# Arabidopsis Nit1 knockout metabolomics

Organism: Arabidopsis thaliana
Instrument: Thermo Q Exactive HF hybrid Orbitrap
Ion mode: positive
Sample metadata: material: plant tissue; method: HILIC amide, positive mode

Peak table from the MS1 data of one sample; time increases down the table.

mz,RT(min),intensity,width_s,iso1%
184.0887,9.03,1.8e6,5,-
199.1316,9.03,1.5e6,3,-
550.2058,9.04,4.2e6,3,-
88.0393,9.05,7.2e6,1,-
492.1957,9.05,4.6e6,4,17
233.1611,9.05,4.2e6,3,-
91.7829,9.05,2.4e6,3,-
91.7847,9.05,1.5e6,3,-
181.0594,9.05,1.9e6,5,-
187.1630,9.05,1.9e6,5,-
184.7607,9.05,1.8e6,2,-
183.3899,9.05,1.8e6,3,-
183.3865,9.05,1.7e6,3,-
184.7640,9.05,1.7e6,4,-
185.0708,9.06,5.8e6,5,-
124.9999,9.06,5.7e6,4,-
91.0582,9.06,3.9e6,3,-
86.0965,9.06,3.0e6,3,-
304.1506,9.06,2.3e6,2,-
171.1494,9.06,1.9e6,2,-
104.1071,9.06,1.9e6,4,-
119.0532,9.07,2.4e6,2,-
136.0574,9.07,2.1e6,3,-
189.1732,9.07,1.7e6,2,-
70.0289,9.07,1.1e6,2,-
323.1089,9.08,1.5e6,4,-
162.0762,9.09,1.9e6,3,-
233.6551,9.09,1.8e6,2,-
273.1084,9.10,8.2e6,5,13
180.0868,9.10,2.6e6,3,-
238.0382,9.10,7.5e6,5,-
72.0809,9.10,6.1e6,3,-
77.2806,9.10,6.0e6,6,-
77.2820,9.10,3.6e6,6,-
261.0543,9.10,2.5e6,4,-
260.1972,9.10,2.4e6,2,-
60.0559,9.10,2.4e6,2,-
219.0978,9.10,2.1e6,12,-
132.9825,9.10,9.7e5,2,-
300.1195,9.11,5.5e6,3,15
66.0684,9.11,3.2e6,2,-
359.2282,9.11,2.7e6,2,-
118.0652,9.11,1.9e6,15,-
97.0762,9.11,1.6e6,2,-
343.2344,9.12,4.5e6,2,-
163.0715,9.12,1.9e6,2,-
130.0501,9.12,7.2e6,2,-
172.1208,9.12,5.5e6,2,16
142.0265,9.12,5.1e6,7,-
225.0871,9.12,1.3e6,4,-
174.1602,9.12,1.2e6,3,-
220.0818,9.13,8.5e6,9,-
309.1464,9.13,3.3e6,5,-
309.1568,9.13,1.6e6,5,-
282.1186,9.13,1.2e6,11,-
342.1400,9.15,3.1e6,4,-
337.1610,9.15,1.5e6,7,-
270.1006,9.15,1.4e6,2,-
188.1509,9.15,1.0e6,2,-
190.1319,9.15,9.4e5,2,-
252.1080,9.16,4.6e6,2,9
360.1505,9.16,2.2e6,4,13
84.0809,9.16,2.9e6,3,-
276.1191,9.16,2.9e6,2,-
266.0875,9.16,1.7e6,5,-
189.8770,9.16,1.2e6,2,-
188.4459,9.16,1.2e6,2,-
130.0864,9.17,8.5e6,3,9
321.1295,9.17,6.3e6,2,14
190.1575,9.17,5.2e6,3,-
259.0928,9.17,4.9e6,9,-
128.0707,9.18,7.1e6,4,9
233.1610,9.18,1.5e6,3,-
248.0767,9.18,9.9e5,4,-
238.0923,9.18,5.2e6,9,-
184.0280,9.18,1.5e6,3,-
244.1659,9.19,1.6e6,2,-
124.0960,9.19,1.2e6,2,-
395.1301,9.19,9.7e5,3,-
100.0759,9.20,6.7e6,3,-
255.1078,9.20,1.0e6,3,-
100.0758,9.21,7.7e6,2,-
434.1872,9.21,4.3e6,3,17
417.1607,9.21,1.2e6,2,-
256.0852,9.22,6.3e6,2,11
173.1398,9.22,1.1e6,4,-
147.0765,9.23,6.9e6,11,-
177.0871,9.23,2.6e6,4,6
293.0982,9.23,2.4e6,8,10
232.0817,9.23,1.6e6,6,-
90.0551,9.23,1.1e6,15,-
492.1928,9.23,1.0e6,3,14
130.0500,9.23,8.5e6,9,-
263.0877,9.23,3.4e6,12,13
77.5266,9.23,1.6e6,7,-
184.0831,9.23,1.1e6,5,-
235.0928,9.23,1.1e6,4,-
274.0923,9.23,1.0e6,6,-
77.5280,9.23,1.0e6,7,-
118.0864,9.24,2.7e6,24,-
260.1719,9.24,2.0e6,2,15
184.0659,9.24,1.7e6,6,-
88.0758,9.24,5.6e6,8,8
247.1402,9.25,1.0e6,4,-
275.1353,9.26,3.8e6,3,11
100.0758,9.27,7.6e6,5,7
158.0271,9.27,5.9e6,5,-
263.1717,9.27,3.5e6,5,-
338.1560,9.27,3.5e6,6,14
214.0777,9.27,9.4e5,10,-
204.0869,9.27,3.0e6,4,8
470.1444,9.27,9.5e5,4,24
89.1074,9.28,6.1e6,2,-
364.1177,9.28,1.7e6,2,-
307.0962,9.29,5.5e6,2,10
72.0809,9.29,4.9e6,3,-
295.0598,9.29,2.7e6,3,8
205.0822,9.29,8.4e6,3,9
296.0298,9.29,1.2e6,3,-
156.0678,9.29,9.4e5,5,-
84.0445,9.31,3.4e6,9,-
74.0601,9.31,3.2e6,5,-
116.0707,9.31,2.6e6,7,-
165.0709,9.31,1.0e6,3,-
165.0737,9.32,3.2e6,3,-
74.0238,9.32,1.8e6,3,-
347.1403,9.32,1.8e6,3,-
100.0758,9.33,8.2e6,3,-
103.0584,9.33,6.2e6,3,12
157.0745,9.33,1.9e6,6,-
111.0554,9.34,1.0e6,6,-
74.0965,9.34,2.3e6,8,-
284.0532,9.35,1.1e6,5,-
309.1296,9.36,7.7e6,3,17
170.0926,9.36,7.4e6,3,8
130.0501,9.36,6.6e6,11,-
147.0765,9.36,5.7e6,2,4
258.1103,9.36,3.4e6,2,8
342.1400,9.36,3.2e6,3,15
84.0445,9.36,2.6e6,10,-
259.1292,9.36,2.1e6,3,-
388.1817,9.36,1.5e6,2,-
263.0877,9.36,1.3e6,2,-
406.1463,9.36,1.3e6,2,-
302.0639,9.36,1.0e6,6,-
420.1633,9.36,9.8e5,2,-
343.1238,9.37,6.0e6,3,14
277.1510,9.37,3.6e6,2,-
365.1059,9.37,1.3e6,2,-
181.0707,9.37,1.1e6,2,-
261.1197,9.37,1.1e6,2,-
130.0976,9.38,5.4e6,1,-
307.1979,9.38,4.4e6,2,10
293.1819,9.38,1.3e6,2,-
248.1972,9.38,1.3e6,4,-
114.1027,9.39,2.4e6,8,-
132.1326,9.39,1.5e6,8,-
697.4542,9.39,1.5e6,2,-
158.0925,9.40,8.2e6,4,9
523.3430,9.40,7.0e6,3,22
157.1084,9.40,1.6e6,5,-
373.2448,9.40,1.6e6,4,-
87.3058,9.40,1.3e6,3,-
70.0655,9.41,3.9e6,5,-
174.4835,9.41,1.9e6,3,-
177.9855,9.41,2.5e6,3,-
172.3210,9.41,2.3e6,3,-
187.1261,9.41,1.1e6,4,-
359.1892,9.42,1.8e6,9,-
197.1014,9.42,1.0e6,4,-
191.0663,9.43,1.2e6,3,-
278.0639,9.44,1.9e6,3,-
261.0375,9.44,1.2e6,2,-
243.0268,9.44,4.7e6,3,-
207.0056,9.44,1.8e6,3,-
177.9825,9.44,1.4e6,6,-
172.3238,9.44,1.3e6,3,-
175.1600,9.45,2.5e6,3,-
145.0498,9.45,2.0e6,140,-
112.0871,9.45,1.7e6,6,-
97.0286,9.46,2.1e6,3,-
325.1134,9.46,2.0e6,3,-
175.7578,9.46,1.8e6,3,-
127.0392,9.46,1.6e6,3,-
343.1240,9.46,1.5e6,3,-
306.2027,9.46,1.4e6,4,-
205.1300,9.46,1.3e6,6,-
260.0534,9.46,1.2e6,2,-
175.0793,9.46,1.2e6,5,-
415.2557,9.46,1.1e6,3,-
163.0602,9.46,1.0e6,2,-
350.2288,9.46,8.1e6,4,-
85.0285,9.46,1.6e6,3,-
134.0449,9.46,1.3e6,32,-
244.0932,9.47,2.5e6,3,-
351.2131,9.48,7.4e6,5,15
221.1499,9.48,1.9e6,7,-
246.1816,9.48,1.8e6,3,-
337.1973,9.48,1.1e6,5,-
100.0760,9.49,6.4e6,2,-
84.0809,9.49,4.8e6,1,10
276.1194,9.49,1.9e6,3,-
786.1649,9.49,1.3e6,3,31
84.0809,9.50,7.2e6,2,6
355.1551,9.50,4.2e6,5,13
129.1024,9.50,2.1e6,3,-
284.0803,9.50,1.1e6,2,-
148.1102,9.50,9.6e5,3,-
304.2235,9.51,3.8e6,5,15
110.0714,9.51,2.0e6,10,-
289.1510,9.51,1.6e6,3,-
307.1615,9.51,1.5e6,6,-
351.1879,9.51,1.2e6,5,-
100.0758,9.52,7.5e6,9,-
157.0803,9.52,1.4e6,8,-
411.2719,9.52,8.2e6,6,20
115.0868,9.52,7.8e6,1,3
84.0445,9.52,2.4e6,6,-
296.0979,9.52,1.2e6,9,-
70.0653,9.53,4.4e6,2,-
117.0740,9.53,3.0e6,1,4
203.1028,9.54,5.6e6,3,8
393.2348,9.54,3.5e6,3,14
318.2028,9.54,2.1e6,3,15
117.0741,9.54,6.7e6,3,2
146.1653,9.54,4.1e6,9,9
316.1636,9.54,1.2e6,3,-
293.2339,9.54,1.1e6,5,-
70.0653,9.55,6.9e6,3,4
260.0533,9.55,5.0e6,2,8
134.0944,9.55,1.2e6,4,-
301.2238,9.56,3.7e6,3,16
98.9843,9.56,2.5e6,5,-
273.1196,9.56,2.2e6,4,14
409.2295,9.56,1.0e6,3,-
100.0758,9.57,7.6e6,4,-
278.0639,9.57,1.7e6,5,-
133.1010,9.58,1.4e6,3,-
247.1404,9.59,2.3e6,3,10
375.1988,9.60,1.1e6,3,-
424.1025,9.60,7.5e6,2,15
275.1240,9.60,7.2e6,2,11
304.1508,9.60,4.5e6,7,13
204.1345,9.60,3.6e6,4,11
262.1036,9.60,3.0e6,3,9
237.0161,9.60,2.2e6,4,-
219.0055,9.60,1.9e6,4,-
264.1081,9.60,1.9e6,4,-
273.0373,9.60,1.6e6,4,-
73.2939,9.60,1.4e6,6,-
246.0975,9.60,1.2e6,5,-
435.1372,9.61,2.5e6,3,21
358.1614,9.61,2.3e6,2,-
138.0894,9.61,1.5e6,5,-
219.1342,9.61,1.2e6,2,-
131.1293,9.62,4.2e6,7,-
88.0758,9.62,6.2e6,12,-
378.1157,9.62,1.9e6,2,13
61.0399,9.62,1.7e6,48,-
302.1351,9.63,9.8e5,3,-
304.1871,9.64,8.1e6,3,14
118.0652,9.64,1.8e6,8,-
130.0500,9.65,7.8e6,10,-
360.1505,9.65,5.2e6,2,12
471.1827,9.65,2.2e6,4,21
538.1279,9.65,1.4e6,2,24
343.1241,9.65,1.4e6,2,-
286.1401,9.66,2.2e6,3,16
123.0554,9.66,2.0e6,1,14
119.0817,9.66,1.7e6,6,-
221.1135,9.66,1.1e6,3,-
359.1752,9.67,1.4e6,2,-
136.0620,9.67,1.2e6,3,-
123.0554,9.68,4.4e6,5,7
332.5622,9.68,4.2e6,3,26
315.1854,9.68,1.2e6,3,-
100.0758,9.68,7.4e6,7,-
102.0551,9.68,6.2e6,8,-
248.0881,9.68,1.4e6,2,-
298.0972,9.69,1.2e6,5,14
211.0644,9.69,9.5e5,2,20
290.0986,9.71,1.5e6,5,-
293.0983,9.71,1.3e6,5,-
401.0613,9.71,1.2e6,2,-
521.0673,9.72,8.6e6,3,12
207.0056,9.72,6.6e6,4,7
147.0765,9.72,6.2e6,14,7
306.0951,9.72,1.9e6,3,-
295.1139,9.72,1.8e6,6,-
109.0285,9.72,1.7e6,4,5
273.1432,9.72,1.6e6,3,-
444.1035,9.72,1.5e6,4,12
310.1136,9.72,1.0e6,6,-
503.0566,9.72,9.8e5,3,-
283.0193,9.72,9.5e5,3,-
502.1164,9.73,4.8e6,2,20
277.1397,9.73,4.6e6,2,11
200.0320,9.73,1.9e6,4,-
332.1455,9.73,1.5e6,3,16
248.1243,9.73,1.3e6,3,-
293.1169,9.74,1.4e6,2,-
306.6541,9.74,1.3e6,3,28
374.1297,9.74,6.9e6,5,14
88.0758,9.74,6.2e6,22,-
309.1296,9.74,3.9e6,14,12
84.0445,9.74,2.7e6,5,-
74.0965,9.74,2.5e6,6,-
595.1042,9.74,2.3e6,2,18
258.1104,9.74,2.1e6,17,9
612.1281,9.74,1.6e6,8,25
90.0551,9.74,9.9e5,17,-
102.0551,9.75,3.9e6,9,-
380.1321,9.75,1.8e6,2,12
83.7666,9.75,9.8e5,2,-
304.1618,9.76,2.4e6,3,11
251.1603,9.77,1.4e6,5,9
177.0872,9.77,1.1e6,8,-
100.0758,9.78,7.6e6,4,-
84.0445,9.78,2.4e6,5,-
301.6542,9.78,1.0e6,2,18
251.1668,9.78,1.0e6,3,29
131.1292,9.79,1.8e6,7,8
233.1247,9.79,1.6e6,2,-
301.2237,9.80,1.3e6,2,14
662.2146,9.81,2.4e6,3,28
265.0922,9.81,1.1e6,12,-
223.0750,9.81,9.6e5,3,-
207.0978,9.83,2.1e6,2,-
133.0279,9.83,4.7e6,5,-
248.0220,9.83,1.1e6,6,-
144.0657,9.84,6.1e6,3,6
168.0657,9.84,4.9e6,2,10
262.1401,9.84,4.2e6,2,10
126.0551,9.84,2.3e6,2,6
84.0445,9.84,2.3e6,2,-
96.0445,9.84,1.8e6,3,-
290.1463,9.84,1.8e6,2,-
608.0893,9.84,1.8e6,3,21
98.0602,9.84,1.4e6,5,-
251.1604,9.86,1.1e6,3,14
100.0758,9.88,7.5e6,3,-
187.0004,9.88,3.1e6,7,4
298.1877,9.88,1.7e6,3,15
289.0492,9.89,2.0e6,6,14
340.0813,9.89,1.2e6,2,-
118.0864,9.90,3.6e6,39,-
102.0551,9.90,2.5e6,5,-
359.0853,9.90,1.5e6,3,16
339.1402,9.90,1.4e6,12,14
180.0879,9.90,1.4e6,3,-
125.0711,9.90,1.2e6,34,-
308.0913,9.90,1.1e6,13,-
133.0609,9.90,9.4e5,27,-
84.0445,9.90,2.6e6,9,-
323.1089,9.90,1.3e6,2,-
74.0965,9.91,2.2e6,18,-
486.1456,9.91,1.9e6,2,22
293.7000,9.92,1.3e6,3,31
390.0801,9.93,1.4e6,3,17
295.1504,9.94,3.9e6,4,13
123.0554,9.94,2.2e6,16,-
205.0822,9.94,2.0e6,12,-
118.0652,9.94,1.8e6,11,-
61.0399,9.94,1.5e6,17,-
309.1659,9.94,1.5e6,5,15
235.0928,9.94,1.3e6,12,12
428.0372,9.95,2.3e6,4,10
378.2246,9.95,1.6e6,3,33
414.1247,9.95,1.2e6,3,18
100.0758,9.96,7.3e6,7,-
100.0758,9.97,7.8e6,6,-
444.1353,9.97,2.2e6,3,18
375.0804,9.98,1.4e6,2,-
471.1462,9.99,2.4e6,2,-
177.0872,9.99,1.2e6,2,-
286.1400,10.00,7.4e6,2,13
76.0364,10.00,5.7e6,2,-
261.0373,10.00,3.1e6,3,7
196.0642,10.00,1.1e6,20,-
76.0358,10.00,3.4e6,2,-
156.0769,10.00,2.5e6,2,-
480.8995,10.00,2.2e6,2,77
246.6156,10.00,2.2e6,3,17
370.7016,10.00,1.8e6,2,40
455.2353,10.00,1.8e6,2,-
218.1865,10.00,1.6e6,3,-
244.0240,10.00,1.5e6,3,-
185.0922,10.00,1.3e6,3,-
337.1723,10.00,1.3e6,2,-
492.2239,10.00,1.1e6,2,-
129.0202,10.02,6.8e6,3,8
82.0139,10.02,1.9e6,2,-
83.5360,10.02,1.7e6,2,-
91.5425,10.02,1.6e6,2,-
171.0436,10.02,1.4e6,3,-
83.0375,10.02,1.2e6,2,-
200.9733,10.02,1.2e6,2,-
223.9893,10.02,7.0e6,2,25
589.0324,10.02,5.6e6,2,28
584.0895,10.02,4.6e6,3,18
